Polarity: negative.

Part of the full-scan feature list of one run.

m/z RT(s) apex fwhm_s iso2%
749.072 294 3.9e1 4 -
1127.064 294 3.6e1 8 -
393.984 294 3.2e1 8 -
1069.138 294 2.3e1 5 -
115.922 294 1.6e1 6 -
807.008 294 1.6e1 5 -
194.056 294 1.3e1 5 -
601.088 294 1.3e1 5 -
1041.181 294 5.6e1 3 -
1466.130 294 5.0e1 3 -
1076.143 294 4.8e1 3 -
746.054 294 3.9e1 4 -
1058.182 294 3.3e1 4 -
151.040 294 2.6e1 5 -
323.041 294 2.5e1 5 -
1129.079 294 2.5e1 2 -
1474.150 294 2.1e1 3 -
121.029 294 1.9e1 5 -
403.115 294 1.2e1 5 -
342.111 295 5.1e1 5 -
764.052 295 4.4e1 4 -
441.961 295 3.2e1 4 -
433.119 295 2.8e1 6 -
549.120 295 2.5e1 4 -
152.046 295 2.5e1 3 -
765.072 295 2.4e1 4 -
1081.134 295 2.2e1 3 -
1356.268 295 2.0e1 3 -
153.053 295 2.0e1 5 -
206.096 295 1.7e1 7 -
1135.062 295 1.6e1 3 -
519.149 295 1.6e1 3 -
830.983 295 1.5e1 4 -
135.012 295 1.4e1 4 -
485.001 295 4.9e1 4 -
447.124 295 4.8e1 5 -
479.999 295 3.5e1 4 -
848.981 295 2.3e1 4 -
700.120 295 2.2e1 10 -
806.014 295 2.1e1 5 -
595.127 295 2.0e1 4 -
168.838 295 1.9e1 8 -
1410.227 295 1.8e1 3 -
579.132 295 1.6e1 4 -
117.927 295 1.3e1 7 -
484.992 296 5.3e1 6 -
769.038 296 5.2e1 8 -
563.134 296 4.7e1 8 -
766.028 296 4.4e1 5 -
137.013 296 3.9e1 3 -
203.070 296 3.6e1 9 -
351.009 296 3.5e1 4 -
823.299 296 2.8e1 6 -
760.058 296 1.7e1 4 -
170.832 296 2.4e1 6 -
466.950 296 2.3e1 5 -
384.978 296 2.1e1 3 -
816.001 297 1.3e1 5 -
970.146 298 1.6e1 2 -
1121.095 298 8.1e0 6 -
501.907 298 3.5e1 9 -
699.118 298 2.6e1 5 -
467.927 298 2.5e1 5 -
166.056 298 2.3e1 4 -
180.072 298 2.2e1 5 -
763.041 298 1.2e1 4 -
134.018 299 5.2e1 8 -
711.132 299 4.4e1 5 -
1073.123 299 4.4e1 3 -
187.941 299 4.3e1 6 -
143.951 299 3.7e1 6 -
221.902 299 2.2e1 5 -
477.064 299 1.8e1 5 -
1123.044 299 1.6e1 4 -
795.997 299 1.1e1 5 -
727.094 299 1.0e1 6 -
489.957 299 9.1e0 5 -
533.168 299 4.9e1 5 -
527.014 299 3.0e1 4 -
348.998 299 2.8e1 6 -
943.371 299 2.2e1 5 -
1124.040 299 1.9e1 5 -
1133.072 299 1.0e1 4 -
1125.066 300 4.9e1 4 -
499.918 300 3.8e1 6 -
764.034 300 3.0e1 4 -
188.948 300 1.5e1 3 -
799.023 300 9.1e0 6 -
1180.267 300 5.4e1 6 -
562.135 300 2.9e1 3 -
177.912 300 1.2e1 5 -
209.044 300 1.0e1 3 -
456.008 301 3.3e1 4 -
1197.294 301 2.4e1 3 -
567.131 301 2.6e1 4 -
767.026 301 1.8e1 3 -
807.330 301 1.6e1 4 -
469.207 301 1.3e1 4 -
446.118 302 1.4e1 6 -
102.949 302 1.5e1 3 -
